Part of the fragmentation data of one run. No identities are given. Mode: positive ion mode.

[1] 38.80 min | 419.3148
| m/z | rel. int. |
|---|---|
| 71.0500 | 11 |
| 85.0428 | 26 |
| 113.0608 | 6 |
| 127.0581 | 78 |
| 141.0527 | 7 |
| 148.9442 | 10 |
| 261.0935 | 8 |
| 275.1028 | 100 |
| 289.1658 | 8 |
| 293.1796 | 38 |

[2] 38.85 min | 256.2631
| m/z | rel. int. |
|---|---|
| 83.0261 | 4 |
| 88.1047 | 9 |
| 102.1142 | 6 |
| 114.0403 | 5 |
| 124.1387 | 6 |
| 137.1342 | 6 |
| 140.0824 | 6 |
| 144.1823 | 5 |
| 171.1854 | 5 |
| 197.2388 | 5 |
| 198.2151 | 11 |
| 199.2346 | 6 |
| 211.1427 | 6 |
| 214.2219 | 12 |
| 219.1355 | 8 |
| 221.2633 | 38 |
| 238.2207 | 94 |
| 239.2573 | 100 |

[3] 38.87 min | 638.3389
| m/z | rel. int. |
|---|---|
| 147.1161 | 7 |
| 232.2626 | 5 |
| 254.7862 | 6 |
| 337.0246 | 41 |
| 338.0272 | 27 |
| 393.0869 | 37 |
| 394.0885 | 35 |
| 470.1230 | 14 |
| 504.6781 | 5 |
| 525.1797 | 25 |
| 526.1837 | 79 |
| 560.9741 | 5 |
| 581.2489 | 14 |
| 582.2455 | 100 |
| 628.3365 | 5 |

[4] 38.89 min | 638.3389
| m/z | rel. int. |
|---|---|
| 581.3555 | 13 |
| 582.3430 | 100 |
| 620.4607 | 10 |
| 621.5272 | 10 |

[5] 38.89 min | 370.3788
| m/z | rel. int. |
|---|---|
| 116.9681 | 11 |
| 195.0364 | 100 |
| 268.9501 | 6 |
| 300.3262 | 7 |
| 310.9978 | 8 |
| 329.0078 | 10 |
| 352.3580 | 12 |

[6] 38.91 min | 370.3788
| m/z | rel. int. |
|---|---|
| 194.9836 | 11 |
| 286.9798 | 4 |
| 288.9713 | 4 |
| 295.0916 | 6 |
| 296.2777 | 4 |
| 311.1448 | 7 |
| 325.3324 | 5 |
| 328.9443 | 43 |
| 352.3434 | 100 |
| 353.3157 | 15 |
| 355.0809 | 7 |
| 370.3841 | 39 |

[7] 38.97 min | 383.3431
| m/z | rel. int. |
|---|---|
| 123.0277 | 1 |
| 137.0656 | 1 |
| 203.2573 | 1 |
| 211.0923 | 1 |
| 215.1208 | 1 |
| 217.2033 | 1 |
| 247.0988 | 1 |
| 253.0310 | 1 |
| 271.2731 | 1 |
| 299.1611 | 2 |
| 301.1613 | 1 |
| 309.2481 | 1 |
| 311.2499 | 1 |
| 323.2588 | 8 |
| 327.1541 | 2 |
| 340.7881 | 2 |
| 347.3440 | 1 |
| 348.2888 | 1 |
| 355.3705 | 1 |
| 365.3326 | 15 |
| 366.3166 | 1 |
| 383.3438 | 100 |

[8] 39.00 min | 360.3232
| m/z | rel. int. |
|---|---|
| 165.1412 | 2 |
| 175.2278 | 3 |
| 217.2581 | 3 |
| 222.2553 | 2 |
| 223.1177 | 4 |
| 227.2658 | 2 |
| 257.0513 | 2 |
| 272.2303 | 4 |
| 274.8613 | 10 |
| 277.9913 | 3 |
| 298.0778 | 3 |
| 300.3660 | 9 |
| 301.2142 | 6 |
| 303.2870 | 2 |
| 305.1356 | 11 |
| 315.7364 | 7 |
| 319.0419 | 3 |
| 320.0653 | 3 |
| 342.2561 | 35 |
| 343.2375 | 13 |
| 351.7684 | 3 |
| 360.3282 | 100 |

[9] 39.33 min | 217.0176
| m/z | rel. int. |
|---|---|
| 107.0562 | 4 |
| 111.0241 | 5 |
| 154.9809 | 57 |
| 157.0199 | 100 |
| 158.0107 | 5 |
| 159.0778 | 6 |
| 161.1603 | 9 |
| 173.1087 | 56 |
| 175.0153 | 11 |
| 175.9971 | 19 |
| 189.1509 | 7 |
| 199.0879 | 49 |
| 200.1955 | 7 |

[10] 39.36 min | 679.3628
| m/z | rel. int. |
|---|---|
| 292.3301 | 13 |
| 353.3426 | 12 |
| 463.4348 | 11 |
| 491.2085 | 15 |
| 503.3863 | 12 |
| 547.4734 | 17 |
| 559.6402 | 11 |
| 565.9141 | 17 |
| 581.7506 | 12 |
| 591.4625 | 18 |
| 594.3141 | 19 |
| 595.3063 | 20 |
| 617.4667 | 11 |
| 619.5278 | 43 |
| 621.4083 | 48 |
| 622.7587 | 16 |
| 625.6269 | 15 |
| 636.1007 | 15 |
| 650.3842 | 16 |
| 661.6990 | 83 |
| 662.5472 | 100 |
| 665.6921 | 14 |

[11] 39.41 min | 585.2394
| m/z | rel. int. |
|---|---|
| 211.2213 | 24 |
| 340.1093 | 20 |
| 566.6489 | 7 |
| 568.1285 | 100 |
| 568.7715 | 4 |

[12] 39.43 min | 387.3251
| m/z | rel. int. |
|---|---|
| 173.0457 | 11 |
| 201.1149 | 100 |
| 202.2090 | 5 |
| 219.1531 | 8 |
| 369.3414 | 11 |

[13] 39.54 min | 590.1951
| m/z | rel. int. |
|---|---|
| 329.1354 | 4 |
| 333.3160 | 4 |
| 367.4088 | 4 |
| 485.7186 | 5 |
| 505.2759 | 10 |
| 506.0081 | 4 |
| 507.4325 | 5 |
| 527.5595 | 4 |
| 528.3316 | 5 |
| 529.2809 | 5 |
| 530.5308 | 12 |
| 531.7780 | 8 |
| 532.4874 | 6 |
| 554.6079 | 7 |
| 555.5266 | 8 |
| 561.2198 | 5 |
| 571.6156 | 24 |
| 572.4963 | 50 |
| 573.5005 | 100 |

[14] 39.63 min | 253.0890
| m/z | rel. int. |
|---|---|
| 59.0557 | 20 |
| 138.0537 | 19 |
| 151.1751 | 5 |
| 174.9568 | 6 |
| 179.0888 | 6 |
| 192.9950 | 33 |
| 194.2475 | 6 |
| 195.0434 | 46 |
| 196.2141 | 13 |
| 197.1425 | 6 |
| 211.0061 | 76 |
| 217.2275 | 20 |
| 235.1222 | 100 |
| 236.1106 | 22 |

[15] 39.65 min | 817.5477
| m/z | rel. int. |
|---|---|
| 184.0087 | 13 |
| 431.2985 | 12 |
| 457.3537 | 25 |
| 459.2304 | 79 |
| 464.3991 | 13 |
| 465.3474 | 10 |
| 479.2390 | 52 |
| 481.3507 | 30 |
| 507.3445 | 14 |
| 576.3801 | 18 |
| 599.4860 | 10 |
| 631.6885 | 12 |
| 632.6787 | 78 |
| 676.4919 | 10 |
| 688.3692 | 100 |
| 697.7917 | 14 |
| 719.5071 | 14 |
| 744.4432 | 83 |
| 799.4186 | 52 |
| 800.0716 | 19 |
| 800.7045 | 42 |
| 807.9099 | 12 |

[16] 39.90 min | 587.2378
| m/z | rel. int. |
|---|---|
| 211.2371 | 17 |
| 213.2023 | 5 |
| 341.1611 | 4 |
| 341.9875 | 9 |
| 448.5466 | 4 |
| 474.4398 | 13 |
| 475.4696 | 5 |
| 502.4790 | 8 |
| 527.3909 | 8 |
| 528.3948 | 4 |
| 569.0192 | 20 |
| 570.1555 | 100 |

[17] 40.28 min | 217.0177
| m/z | rel. int. |
|---|---|
| 154.9325 | 32 |
| 157.0484 | 100 |
| 158.0332 | 11 |
| 173.1304 | 46 |
| 175.0465 | 8 |
| 175.8810 | 10 |
| 199.1007 | 55 |

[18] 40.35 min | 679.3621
| m/z | rel. int. |
|---|---|
| 468.7038 | 11 |
| 537.1235 | 13 |
| 539.4523 | 10 |
| 547.3891 | 13 |
| 549.5089 | 18 |
| 561.2374 | 11 |
| 562.6580 | 10 |
| 567.2745 | 18 |
| 577.5389 | 21 |
| 594.1413 | 12 |
| 595.1238 | 13 |
| 597.7797 | 14 |
| 617.6846 | 19 |
| 619.1526 | 28 |
| 621.3571 | 19 |
| 623.4896 | 14 |
| 634.4608 | 16 |
| 644.1618 | 24 |
| 649.9387 | 18 |
| 660.9927 | 50 |
| 661.7134 | 100 |
| 662.5027 | 60 |

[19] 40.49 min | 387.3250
| m/z | rel. int. |
|---|---|
| 149.0622 | 7 |
| 173.1036 | 11 |
| 177.1178 | 6 |
| 195.0910 | 5 |
| 201.1084 | 100 |
| 203.1990 | 6 |
| 217.1747 | 12 |
| 219.1633 | 11 |
| 243.2942 | 18 |
| 255.2383 | 4 |
| 257.3117 | 5 |
| 327.2738 | 5 |
| 329.2418 | 6 |
| 331.2803 | 10 |
| 341.3334 | 6 |
| 369.4290 | 53 |
| 370.3556 | 5 |

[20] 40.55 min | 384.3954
| m/z | rel. int. |
|---|---|
| 103.0499 | 36 |
| 123.0209 | 6 |
| 131.0962 | 7 |
| 133.0396 | 6 |
| 155.1345 | 7 |
| 157.1479 | 9 |
| 175.1535 | 25 |
| 183.2327 | 12 |
| 227.2015 | 14 |
| 287.3588 | 8 |
| 297.2887 | 6 |
| 299.1755 | 7 |
| 302.3517 | 10 |
| 324.3103 | 20 |
| 325.1362 | 9 |
| 326.2636 | 11 |
| 337.3191 | 31 |
| 339.2926 | 10 |
| 348.2497 | 9 |
| 349.1892 | 9 |
| 366.3968 | 100 |
| 367.3348 | 73 |

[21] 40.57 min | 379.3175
| m/z | rel. int. |
|---|---|
| 123.1082 | 7 |
| 267.2467 | 4 |
| 277.2878 | 5 |
| 291.2308 | 5 |
| 295.3145 | 6 |
| 305.2807 | 5 |
| 317.3629 | 4 |
| 319.1706 | 11 |
| 321.2540 | 6 |
| 335.1604 | 5 |
| 343.3622 | 11 |
| 361.2871 | 100 |
| 362.3170 | 7 |

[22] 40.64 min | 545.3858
| m/z | rel. int. |
|---|---|
| 179.1700 | 4 |
| 305.2021 | 5 |
| 405.2690 | 4 |
| 406.9257 | 5 |
| 415.4076 | 6 |
| 429.3891 | 5 |
| 441.5147 | 6 |
| 460.9537 | 8 |
| 469.3434 | 8 |
| 482.6858 | 7 |
| 485.4140 | 32 |
| 486.1159 | 7 |
| 486.8957 | 7 |
| 487.6544 | 26 |
| 489.5749 | 9 |
| 499.4890 | 10 |
| 509.5624 | 9 |
| 510.4082 | 14 |
| 527.3830 | 100 |
| 528.4822 | 20 |
| 529.4624 | 4 |
| 536.3928 | 7 |

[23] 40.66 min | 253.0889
| m/z | rel. int. |
|---|---|
| 59.0538 | 31 |
| 121.1162 | 4 |
| 123.1614 | 9 |
| 137.1662 | 5 |
| 138.1098 | 8 |
| 165.1463 | 6 |
| 168.9352 | 15 |
| 177.0741 | 7 |
| 179.2128 | 8 |
| 183.2262 | 4 |
| 192.9724 | 59 |
| 194.1891 | 8 |
| 195.1276 | 57 |
| 196.1681 | 19 |
| 197.2178 | 8 |
| 207.1763 | 5 |
| 211.0587 | 59 |
| 217.1607 | 19 |
| 225.1734 | 5 |
| 235.1266 | 100 |
| 236.2472 | 19 |

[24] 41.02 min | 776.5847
| m/z | rel. int. |
|---|---|
| 183.9714 | 100 |
| 577.5777 | 30 |
| 591.6202 | 34 |
| 614.5578 | 7 |
| 758.6145 | 54 |
| 759.5764 | 7 |

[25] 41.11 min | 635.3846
| m/z | rel. int. |
|---|---|
| 457.2579 | 32 |
| 513.2861 | 10 |
| 523.2631 | 5 |
| 579.3313 | 100 |

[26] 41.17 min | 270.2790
| m/z | rel. int. |
|---|---|
| 123.1460 | 5 |
| 137.1518 | 9 |
| 138.1482 | 5 |
| 184.1752 | 6 |
| 184.9428 | 21 |
| 187.0280 | 7 |
| 207.0516 | 16 |
| 211.2575 | 5 |
| 217.2169 | 6 |
| 227.7390 | 10 |
| 242.1777 | 6 |
| 252.1792 | 80 |
| 253.3003 | 100 |

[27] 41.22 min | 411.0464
| m/z | rel. int. |
|---|---|
| 216.9597 | 100 |
| 284.3380 | 16 |
| 351.3010 | 14 |
| 393.3071 | 16 |

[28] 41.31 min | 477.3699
| m/z | rel. int. |
|---|---|
| 95.0858 | 44 |
| 140.1439 | 69 |
| 201.9236 | 58 |
| 211.2055 | 56 |
| 274.3062 | 57 |
| 459.4332 | 100 |

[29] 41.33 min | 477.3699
| m/z | rel. int. |
|---|---|
| 193.1228 | 4 |
| 207.1349 | 4 |
| 337.2238 | 7 |
| 341.1659 | 5 |
| 389.2662 | 6 |
| 393.2806 | 7 |
| 395.2927 | 5 |
| 407.0320 | 4 |
| 417.3697 | 15 |
| 419.2141 | 7 |
| 420.2034 | 11 |
| 421.3831 | 12 |
| 431.4095 | 5 |
| 432.4144 | 7 |
| 441.3036 | 5 |
| 442.3353 | 6 |
| 451.1291 | 4 |
| 458.4240 | 9 |
| 459.4300 | 100 |
| 460.3719 | 45 |

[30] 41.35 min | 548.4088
| m/z | rel. int. |
|---|---|
| 155.0106 | 6 |
| 376.3943 | 100 |
| 394.4044 | 48 |
| 474.3711 | 15 |
| 530.3970 | 26 |
| 548.4069 | 25 |

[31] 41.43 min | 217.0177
| m/z | rel. int. |
|---|---|
| 111.0495 | 13 |
| 114.0430 | 6 |
| 115.0207 | 12 |
| 119.1056 | 5 |
| 123.1090 | 4 |
| 129.0605 | 9 |
| 147.1478 | 5 |
| 155.1106 | 49 |
| 155.9783 | 4 |
| 157.0625 | 100 |
| 158.0226 | 15 |
| 161.1127 | 4 |
| 173.0677 | 48 |
| 175.0862 | 9 |
| 176.0210 | 20 |
| 199.2002 | 50 |

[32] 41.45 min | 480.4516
| m/z | rel. int. |
|---|---|
| 337.1485 | 6 |
| 356.3520 | 8 |
| 360.3482 | 5 |
| 376.3762 | 6 |
| 383.3031 | 7 |
| 392.4286 | 6 |
| 395.0600 | 6 |
| 397.6751 | 5 |
| 407.3945 | 7 |
| 420.2721 | 13 |
| 421.4496 | 14 |
| 422.2840 | 12 |
| 423.1566 | 17 |
| 434.7339 | 14 |
| 435.4560 | 20 |
| 439.2530 | 10 |
| 444.3304 | 7 |
| 445.3574 | 5 |
| 461.5191 | 15 |
| 462.4004 | 100 |
| 463.3166 | 73 |
| 471.7491 | 10 |

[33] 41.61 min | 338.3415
| m/z | rel. int. |
|---|---|
| 83.0994 | 2 |
| 96.9913 | 2 |
| 109.0995 | 2 |
| 135.0413 | 3 |
| 170.0356 | 2 |
| 184.1078 | 3 |
| 198.0845 | 4 |
| 212.2433 | 4 |
| 226.1942 | 6 |
| 240.1701 | 4 |
| 247.2075 | 2 |
| 254.1492 | 7 |
| 268.2794 | 4 |
| 282.2757 | 4 |
| 296.2708 | 2 |
| 303.2603 | 15 |
| 320.3190 | 6 |
| 321.3911 | 40 |
| 338.3392 | 100 |

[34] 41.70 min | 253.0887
| m/z | rel. int. |
|---|---|
| 108.9265 | 30 |
| 116.9683 | 35 |
| 118.8651 | 8 |
| 126.9372 | 15 |
| 132.9634 | 14 |
| 138.1283 | 27 |
| 143.9021 | 8 |
| 158.9532 | 8 |
| 168.9842 | 100 |
| 178.1591 | 18 |
| 193.0032 | 15 |
| 195.0369 | 36 |
| 196.1700 | 98 |
| 211.0306 | 19 |
| 229.2055 | 8 |
| 229.9233 | 14 |
| 235.1671 | 14 |
| 235.2021 | 10 |
| 235.2142 | 8 |
| 236.1985 | 17 |

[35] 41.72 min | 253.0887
| m/z | rel. int. |
|---|---|
| 111.1094 | 6 |
| 123.0644 | 8 |
| 138.0696 | 7 |
| 169.0725 | 11 |
| 179.1459 | 5 |
| 192.9693 | 44 |
| 195.0340 | 53 |
| 196.1323 | 19 |
| 207.1350 | 6 |
| 210.9891 | 53 |
| 217.1914 | 11 |
| 235.2587 | 100 |
| 236.2704 | 15 |

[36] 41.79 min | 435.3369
| m/z | rel. int. |
|---|---|
| 85.0670 | 13 |
| 86.0980 | 5 |
| 99.1142 | 6 |
| 128.0282 | 13 |
| 141.1324 | 17 |
| 142.1276 | 9 |
| 171.0880 | 11 |
| 275.0969 | 7 |
| 276.1549 | 13 |
| 277.2502 | 11 |
| 289.3536 | 5 |
| 290.2212 | 10 |
| 291.2652 | 12 |
| 294.2564 | 8 |
| 295.2644 | 14 |
| 308.2368 | 6 |
| 309.2561 | 10 |
| 323.0871 | 12 |
| 377.3974 | 21 |
| 393.4538 | 7 |
| 417.4351 | 100 |
| 418.4302 | 15 |

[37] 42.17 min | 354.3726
| m/z | rel. int. |
|---|---|
| 102.9629 | 100 |
| 175.1623 | 73 |
| 267.0366 | 6 |
| 270.1114 | 8 |
| 284.3002 | 9 |
| 295.3424 | 11 |
| 298.2807 | 6 |
| 312.2001 | 8 |
| 318.3789 | 8 |
| 319.3711 | 11 |
| 336.2365 | 27 |
| 337.2578 | 66 |

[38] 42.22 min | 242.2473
| m/z | rel. int. |
|---|---|
| 88.0839 | 9 |
| 102.1009 | 7 |
| 117.8927 | 8 |
| 130.0883 | 8 |
| 131.0567 | 7 |
| 152.1169 | 6 |
| 155.1641 | 14 |
| 156.1032 | 7 |
| 158.1518 | 12 |
| 159.1517 | 8 |
| 166.1430 | 6 |
| 181.1358 | 7 |
| 182.0798 | 61 |
| 184.1117 | 15 |
| 186.0255 | 9 |
| 199.1450 | 18 |
| 201.2013 | 15 |
| 206.2120 | 8 |
| 207.2542 | 44 |
| 223.1725 | 7 |
| 224.2608 | 95 |
| 225.2151 | 100 |

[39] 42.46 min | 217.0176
| m/z | rel. int. |
|---|---|
| 114.1290 | 6 |
| 115.0098 | 12 |
| 119.0787 | 7 |
| 125.1591 | 4 |
| 129.0720 | 5 |
| 154.9822 | 48 |
| 157.1170 | 100 |
| 158.0549 | 13 |
| 173.0155 | 52 |
| 174.1782 | 7 |
| 175.1470 | 19 |
| 176.0075 | 19 |
| 199.0482 | 55 |
| 202.1516 | 5 |

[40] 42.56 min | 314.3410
| m/z | rel. int. |
|---|---|
| 296.2991 | 76 |
| 297.1714 | 7 |
| 314.3398 | 100 |

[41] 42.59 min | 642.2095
| m/z | rel. int. |
|---|---|
| 223.0248 | 21 |
| 328.3924 | 5 |
| 355.0761 | 40 |
| 371.1477 | 53 |
| 445.2203 | 16 |
| 501.4432 | 6 |
| 554.5264 | 8 |
| 577.2260 | 4 |
| 581.4341 | 5 |
| 584.1898 | 5 |
| 591.5439 | 7 |
| 593.2073 | 100 |
| 598.4667 | 5 |
| 606.7346 | 7 |
| 607.4324 | 11 |
| 623.7098 | 5 |
| 624.5385 | 21 |
| 625.5002 | 17 |
| 630.4895 | 4 |
| 633.2539 | 8 |

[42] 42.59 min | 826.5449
| m/z | rel. int. |
|---|---|
| 120.9658 | 8 |
| 184.0733 | 100 |
| 191.7870 | 5 |
| 222.0143 | 51 |
| 235.2588 | 5 |
| 301.0757 | 5 |
| 335.1604 | 6 |
| 341.3053 | 12 |
| 373.9800 | 6 |
| 464.9821 | 5 |
| 539.7103 | 5 |
| 605.5533 | 24 |
| 627.5324 | 13 |
| 653.1965 | 5 |
| 672.5620 | 5 |
| 760.8333 | 6 |
| 796.6631 | 6 |

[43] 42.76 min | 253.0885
| m/z | rel. int. |
|---|---|
| 120.9620 | 5 |
| 137.1257 | 7 |
| 138.0987 | 9 |
| 139.0967 | 5 |
| 151.0515 | 4 |
| 153.1885 | 5 |
| 155.0717 | 4 |
| 168.9891 | 5 |
| 177.0327 | 14 |
| 179.1265 | 5 |
| 189.1306 | 4 |
| 192.9778 | 45 |
| 195.0679 | 64 |
| 196.1025 | 22 |
| 207.1843 | 6 |
| 209.1635 | 5 |
| 210.9908 | 65 |
| 217.0148 | 18 |
| 235.1202 | 100 |
| 236.1480 | 15 |

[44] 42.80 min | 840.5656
| m/z | rel. int. |
|---|---|
| 208.0257 | 9 |
| 305.9748 | 6 |
| 437.2097 | 22 |
| 463.3170 | 29 |
| 467.5170 | 7 |
| 485.2539 | 54 |
| 509.2197 | 7 |
| 510.4977 | 15 |
| 511.4348 | 14 |
| 584.4446 | 7 |
| 655.6951 | 100 |
| 672.6085 | 6 |
| 720.6832 | 5 |
| 738.5061 | 6 |
| 742.1058 | 7 |
| 753.8743 | 35 |
| 780.7933 | 6 |
| 781.6978 | 13 |
| 782.7043 | 8 |
| 822.7109 | 14 |
| 823.6133 | 10 |
| 828.9595 | 7 |

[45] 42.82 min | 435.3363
| m/z | rel. int. |
|---|---|
| 85.0080 | 39 |
| 86.0881 | 13 |
| 99.0748 | 15 |
| 127.0648 | 40 |
| 127.9818 | 34 |
| 129.0720 | 13 |
| 141.0991 | 33 |
| 142.1381 | 29 |
| 154.0460 | 16 |
| 171.1261 | 30 |
| 275.0779 | 20 |
| 276.1913 | 42 |
| 277.1818 | 51 |
| 289.2619 | 12 |
| 290.1624 | 37 |
| 291.1779 | 53 |
| 320.9201 | 12 |
| 322.9439 | 24 |
| 377.3569 | 33 |
| 399.3831 | 15 |
| 417.3600 | 100 |
| 418.3511 | 32 |

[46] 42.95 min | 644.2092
| m/z | rel. int. |
|---|---|
| 226.9842 | 6 |
| 345.3556 | 6 |
| 355.2247 | 6 |
| 356.1976 | 7 |
| 357.1478 | 14 |
| 371.1017 | 11 |
| 372.1782 | 8 |
| 373.1474 | 31 |
| 447.2336 | 19 |
| 559.2217 | 10 |
| 560.6650 | 9 |
| 584.4915 | 11 |
| 586.5193 | 12 |
| 594.2432 | 14 |
| 595.1870 | 100 |
| 608.6674 | 6 |
| 609.4823 | 9 |
| 625.8936 | 15 |
| 626.6964 | 40 |
| 627.4941 | 48 |
| 628.7846 | 5 |
| 635.4027 | 11 |

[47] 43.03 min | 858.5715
| m/z | rel. int. |
|---|---|
| 184.1601 | 19 |
| 333.6854 | 9 |
| 503.3306 | 54 |
| 516.7156 | 44 |
| 534.6534 | 42 |
| 659.7769 | 25 |
| 673.7031 | 58 |
| 675.6565 | 9 |
| 736.1924 | 9 |
| 746.7725 | 9 |
| 759.2234 | 9 |
| 771.6215 | 90 |
| 772.7457 | 17 |
| 773.6707 | 21 |
| 799.7368 | 67 |
| 800.6964 | 41 |
| 815.0720 | 13 |
| 828.8383 | 9 |
| 840.8771 | 100 |
| 841.7908 | 19 |
| 842.6502 | 20 |
| 849.2173 | 21 |

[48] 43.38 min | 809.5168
| m/z | rel. int. |
|---|---|
| 147.0657 | 4 |
| 167.9801 | 7 |
| 183.0431 | 4 |
| 184.0733 | 100 |
| 185.0770 | 12 |
| 197.0525 | 5 |
| 256.8243 | 4 |
| 313.1982 | 5 |
| 614.6107 | 5 |
| 626.5327 | 7 |
| 742.0521 | 4 |

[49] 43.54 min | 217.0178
| m/z | rel. int. |
|---|---|
| 111.1282 | 6 |
| 114.9773 | 6 |
| 129.0185 | 6 |
| 155.0746 | 51 |
| 157.0626 | 100 |
| 157.9355 | 6 |
| 161.1221 | 8 |
| 168.0189 | 5 |
| 173.0857 | 76 |
| 175.0578 | 22 |
| 176.0464 | 18 |
| 198.0018 | 4 |
| 199.1442 | 51 |
| 200.0470 | 4 |
| 202.1848 | 5 |

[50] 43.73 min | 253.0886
| m/z | rel. int. |
|---|---|
| 90.9921 | 8 |
| 108.9261 | 38 |
| 109.1004 | 11 |
| 116.9680 | 32 |
| 132.9631 | 13 |
| 138.1276 | 26 |
| 144.1672 | 8 |
| 150.9554 | 14 |
| 168.9843 | 100 |
| 193.0033 | 26 |
| 193.1329 | 9 |
| 195.0361 | 21 |
| 196.1700 | 92 |
| 207.0435 | 8 |
| 211.0318 | 22 |
| 229.9236 | 21 |
| 231.7816 | 8 |
| 235.1662 | 18 |
| 235.2204 | 13 |
| 236.2005 | 23 |

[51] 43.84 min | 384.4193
| m/z | rel. int. |
|---|---|
| 102.9636 | 7 |
| 175.1106 | 10 |
| 184.2106 | 6 |
| 212.1476 | 100 |
| 213.2162 | 10 |
| 311.2657 | 6 |
| 322.7729 | 4 |
| 324.3088 | 7 |
| 328.3777 | 5 |
| 337.2974 | 8 |
| 352.4065 | 4 |
| 366.3553 | 84 |
| 367.3069 | 24 |

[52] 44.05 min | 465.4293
| m/z | rel. int. |
|---|---|
| 111.1065 | 4 |
| 255.1577 | 4 |
| 297.2870 | 6 |
| 309.2794 | 4 |
| 347.3725 | 4 |
| 357.4424 | 7 |
| 375.4137 | 84 |
| 393.3911 | 100 |
| 411.4277 | 31 |
| 447.4586 | 20 |
| 448.3909 | 4 |

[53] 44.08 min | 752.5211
| m/z | rel. int. |
|---|---|
| 183.9808 | 100 |

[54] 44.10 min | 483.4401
| m/z | rel. int. |
|---|---|
| 95.0849 | 100 |
| 100.0776 | 41 |
| 109.1013 | 45 |
| 109.1372 | 44 |
| 128.9533 | 55 |
| 137.1322 | 39 |
| 172.8620 | 37 |
| 343.0157 | 46 |
| 464.4813 | 80 |

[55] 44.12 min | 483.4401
| m/z | rel. int. |
|---|---|
| 465.4674 | 100 |
| 466.4762 | 6 |

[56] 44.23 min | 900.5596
| m/z | rel. int. |
|---|---|
| 455.3601 | 20 |
| 456.4061 | 33 |
| 467.2990 | 25 |
| 468.4396 | 30 |
| 629.8210 | 26 |
| 640.5280 | 28 |
| 697.6644 | 23 |
| 706.4083 | 35 |
| 707.1707 | 45 |
| 715.6829 | 30 |
| 780.6373 | 32 |
| 814.6836 | 21 |
| 815.6529 | 24 |
| 818.5745 | 30 |
| 821.3074 | 20 |
| 839.7209 | 18 |
| 841.3970 | 21 |
| 842.5720 | 58 |
| 843.6746 | 21 |
| 881.9840 | 36 |
| 882.7123 | 67 |
| 883.6833 | 100 |

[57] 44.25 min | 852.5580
| m/z | rel. int. |
|---|---|
| 183.9402 | 7 |
| 286.8717 | 100 |
| 406.4301 | 7 |
| 416.2498 | 12 |
| 437.1725 | 6 |
| 509.2859 | 6 |
| 634.4473 | 43 |
| 635.4362 | 14 |
| 653.5732 | 47 |
| 667.6133 | 9 |
| 754.7494 | 6 |
| 765.5336 | 8 |
| 767.4333 | 16 |
| 792.9011 | 10 |
| 793.5994 | 13 |
| 794.7449 | 7 |
| 808.6976 | 6 |
| 814.3926 | 6 |
| 817.4142 | 8 |
| 834.7119 | 57 |
| 835.5353 | 6 |
| 852.5549 | 97 |

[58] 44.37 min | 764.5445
| m/z | rel. int. |
|---|---|
| 184.0095 | 100 |
| 339.3409 | 7 |
| 623.5884 | 67 |
| 746.6537 | 12 |

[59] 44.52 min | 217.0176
| m/z | rel. int. |
|---|---|
| 111.1086 | 7 |
| 147.1186 | 7 |
| 155.0284 | 44 |
| 156.9916 | 100 |
| 171.1027 | 5 |
| 173.1125 | 50 |
| 175.0651 | 17 |
| 175.9412 | 25 |
| 189.1326 | 7 |
| 199.0352 | 58 |
| 200.2084 | 6 |

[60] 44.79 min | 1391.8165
| m/z | rel. int. |
|---|---|
| 723.6798 | 40 |
| 752.2095 | 19 |
| 903.6265 | 33 |
| 1074.7123 | 34 |
| 1076.8732 | 26 |
| 1096.1465 | 21 |
| 1134.2196 | 20 |
| 1219.7957 | 53 |
| 1223.4238 | 49 |
| 1242.0397 | 39 |
| 1245.5945 | 34 |
| 1248.7992 | 33 |
| 1275.3121 | 19 |
| 1299.6493 | 48 |
| 1307.5569 | 19 |
| 1332.5878 | 24 |
| 1338.8065 | 39 |
| 1341.1470 | 23 |
| 1343.8043 | 58 |
| 1368.5564 | 26 |
| 1373.7823 | 100 |
| 1379.3472 | 24 |

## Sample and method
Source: Homo sapiens
Instrument: LTQ Orbitrap Velos
Study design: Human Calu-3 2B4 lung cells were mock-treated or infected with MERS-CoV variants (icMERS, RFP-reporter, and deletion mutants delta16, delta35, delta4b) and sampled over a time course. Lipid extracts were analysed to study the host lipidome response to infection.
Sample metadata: method: lipidomics, positive mode; material: Calu-3 2B4 cells; time: 12 hours; treatment: mock infection
Dataset: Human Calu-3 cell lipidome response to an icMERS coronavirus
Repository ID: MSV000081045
